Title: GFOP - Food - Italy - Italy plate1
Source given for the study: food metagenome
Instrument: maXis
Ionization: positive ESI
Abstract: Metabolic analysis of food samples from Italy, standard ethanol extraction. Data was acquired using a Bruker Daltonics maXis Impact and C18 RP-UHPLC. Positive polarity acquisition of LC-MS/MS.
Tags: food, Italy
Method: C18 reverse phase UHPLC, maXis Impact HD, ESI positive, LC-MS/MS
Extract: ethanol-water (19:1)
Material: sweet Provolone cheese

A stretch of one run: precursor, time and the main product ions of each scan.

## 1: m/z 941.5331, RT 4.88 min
941.5328 100
292.1261 90
421.1691 75
136.0738 49
441.3052 30
181.0952 27
730.9518 21
730.3733 20
231.1676 19
825.9509 17
169.1318 17
293.1292 17
826.4533 16
211.1416 16

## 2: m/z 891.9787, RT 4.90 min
725.4159 100
475.2192 89
583.3221 87
227.1003 74
626.3498 44
326.1697 44
296.1940 43
707.4048 40
726.4198 40
230.1116 37
331.1583 37
395.2639 34
584.3250 33
708.4044 23

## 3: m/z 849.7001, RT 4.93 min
341.1797 100
244.1271 45
365.1908 37
342.1825 19
478.2727 16
120.0789 13
110.0698 10
395.2256 9
296.1589 8
147.0743 8
347.1795 7
366.1934 7
245.1265 6
278.1483 6

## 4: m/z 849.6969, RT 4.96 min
341.1794 100
244.1267 51
365.1907 43
478.2739 20
342.1817 18
120.0792 14
395.2278 10
147.0743 10
110.0699 9
251.1473 7
245.1277 7
296.1570 7
366.1935 7
479.2770 6

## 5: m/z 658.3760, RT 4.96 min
245.1107 100
583.3214 33
342.1796 26
455.2590 23
211.1418 17
120.0787 16
427.2698 16
638.3489 15
584.3268 14
308.1926 12
246.1154 12
472.2904 11
486.2668 11
217.1326 10

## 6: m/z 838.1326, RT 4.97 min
245.1114 100
583.3203 33
653.3613 21
584.3253 20
453.2410 19
340.1606 18
226.1154 18
827.4305 17
455.2631 14
136.0729 13
342.1784 13
246.1166 10
638.3486 9
456.2665 9

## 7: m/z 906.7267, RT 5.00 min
341.1800 100
244.1272 43
120.0799 14
342.1827 13
296.1588 11
593.3044 10
136.0733 10
245.1240 9
706.3851 9
343.1601 7
526.2642 7
395.2181 6
707.3944 6
565.3035 6

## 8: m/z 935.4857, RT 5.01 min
341.1801 100
244.1270 41
342.1842 20
526.2654 9
395.2264 9
120.0789 7
708.3326 7
296.1582 6
821.4111 6
458.1877 6
488.2503 6
147.0744 5
245.1288 5
136.0754 4

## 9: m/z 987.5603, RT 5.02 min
341.1802 100
136.0745 93
245.1106 71
887.4852 64
231.1685 62
974.5344 61
292.1270 59
682.4094 58
681.9110 58
169.1317 54
643.3748 52
120.0788 52
974.1992 51
936.8412 51

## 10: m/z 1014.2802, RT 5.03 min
341.1801 100
244.1268 27
342.1830 19
120.0791 6
395.2293 6
187.1416 6
526.2670 5
488.2454 5
215.1380 4
296.1588 4

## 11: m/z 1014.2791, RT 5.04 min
341.1804 100
244.1273 27
342.1826 18
187.1425 9
120.0796 8
395.2274 7
245.1297 7
526.2684 6

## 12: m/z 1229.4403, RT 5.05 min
730.9514 100
1151.6927 97
731.4518 89
681.9078 81
441.3054 76
1152.2844 72
1151.9535 71
530.2934 66
643.3758 65
974.2014 57
1152.6244 56
231.1687 56
1151.6174 49
682.4090 49

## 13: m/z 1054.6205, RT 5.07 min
1054.6210 100
647.3405 68
292.1275 50
227.1737 42
136.0734 40
421.1703 37
441.3046 31
518.2963 26
258.1080 26
534.2559 25
648.3431 24
390.2362 24
199.1787 21
405.2119 19

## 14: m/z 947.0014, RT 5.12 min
173.1271 100
544.2781 67
201.1221 54
187.1418 35
302.1704 35
284.1621 18
545.2849 17
86.0952 14
215.1383 12
245.1117 11
397.2468 11
136.0752 10
150.0583 10
110.0689 10

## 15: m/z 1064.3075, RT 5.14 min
341.1808 100
244.1275 22
342.1826 18
173.1266 9
201.1215 6
488.2487 5
302.1677 5
395.2268 5
120.0787 5

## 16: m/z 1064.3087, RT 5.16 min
341.1803 100
244.1276 23
342.1827 19
173.1272 11
488.2485 6
302.1696 6
526.2701 6
201.1224 5
120.0789 5
395.2259 5
284.1572 5
245.1289 4
673.3397 4

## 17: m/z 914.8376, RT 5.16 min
475.2182 100
227.1010 84
583.3214 72
653.3598 63
453.2449 61
473.2754 53
326.1675 42
340.1587 34
342.1834 30
584.3222 29
226.1154 28
455.2612 28
476.2229 26
199.1047 26

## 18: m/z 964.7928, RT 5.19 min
136.0741 100
231.1684 93
299.2058 74
928.4974 72
928.9990 67
169.1318 60
197.1271 58
872.4572 50
86.0953 48
871.9553 48
441.3058 46
258.1061 43
292.1274 42
929.5024 42

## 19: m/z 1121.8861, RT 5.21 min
197.1268 100
730.9537 93
731.4523 87
441.3060 86
310.2112 82
169.1326 78
1008.8820 74
231.1690 74
136.0741 68
1008.5485 65
421.1709 60
744.0812 57
213.1585 55
1094.6733 55

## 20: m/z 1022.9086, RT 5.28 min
136.0736 100
803.9049 86
441.3072 82
536.7833 81
803.4075 78
231.1686 74
406.7065 70
593.3272 63
292.1279 62
731.4535 58
730.9548 56
480.2432 56
421.1698 55
169.1315 52

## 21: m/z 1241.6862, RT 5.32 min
441.3073 100
864.4512 99
245.1116 94
1151.6973 93
1131.5771 85
730.9529 78
734.8752 73
734.3738 73
649.3210 73
807.9069 71
731.4529 71
921.4934 68
1131.0736 67
864.9547 66

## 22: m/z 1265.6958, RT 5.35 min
245.1116 100
583.3248 62
827.4302 47
584.3260 23
828.4353 22
1032.6095 17
455.2659 16
638.3511 16
246.1153 13
1033.6145 12
300.1923 12
373.1696 11
340.1593 11
342.1792 10

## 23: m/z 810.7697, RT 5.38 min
245.1119 100
355.1582 14
226.1174 13
246.1139 7
217.1331 7
454.2265 7
70.0653 6
143.1165 6
489.2340 5
356.1633 4

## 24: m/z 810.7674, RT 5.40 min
245.1120 100
355.1581 25
226.1156 10
198.1208 8
454.2254 8
217.1271 7
143.1147 6
246.1163 6
268.1623 5
624.3439 5
800.9434 5
728.3862 5
728.9169 5

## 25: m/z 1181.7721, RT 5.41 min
187.1428 100
120.0794 49
1151.6958 47
730.9550 42
215.1375 40
1014.2035 40
1014.5360 37
731.4544 36
231.1686 36
136.0743 29
1152.6987 29
1014.8729 28
1013.8727 26
169.1315 25

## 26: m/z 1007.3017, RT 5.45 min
475.2207 100
583.3240 85
227.1021 83
300.1891 56
326.1699 54
340.1599 48
455.2642 44
638.3497 38
226.1168 37
201.1205 35
463.2550 34
453.2458 34
968.5213 30
584.3224 30

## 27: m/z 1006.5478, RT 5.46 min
475.2206 100
583.3247 83
227.1017 63
300.1918 49
326.1711 43
340.1587 43
638.3487 38
249.1257 31
584.3253 31
201.1224 29
476.2232 28
453.2465 25
296.1965 24
933.5477 24

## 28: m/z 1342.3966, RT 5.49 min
475.2211 100
583.3237 62
1057.5432 44
326.1696 33
1032.6129 27
227.1015 26
638.3486 25
584.3281 23
476.2242 22
1058.5475 22
455.2661 19
1033.6151 14
603.2770 12
300.1902 10

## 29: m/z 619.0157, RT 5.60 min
540.0054 100
477.9891 40
558.0154 31
475.9941 23
393.9693 18
455.9856 17
413.9778 12
415.9731 11
351.9582 8
331.9530 8
541.0071 7
457.9825 6
289.9405 4

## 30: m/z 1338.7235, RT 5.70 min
491.2496 100
735.3714 84
806.4084 66
736.3734 50
1338.7159 47
326.1714 34
492.2513 33
227.1005 33
807.4136 26
355.1631 21
570.2933 19
624.3369 18
737.4183 11
1253.6674 11
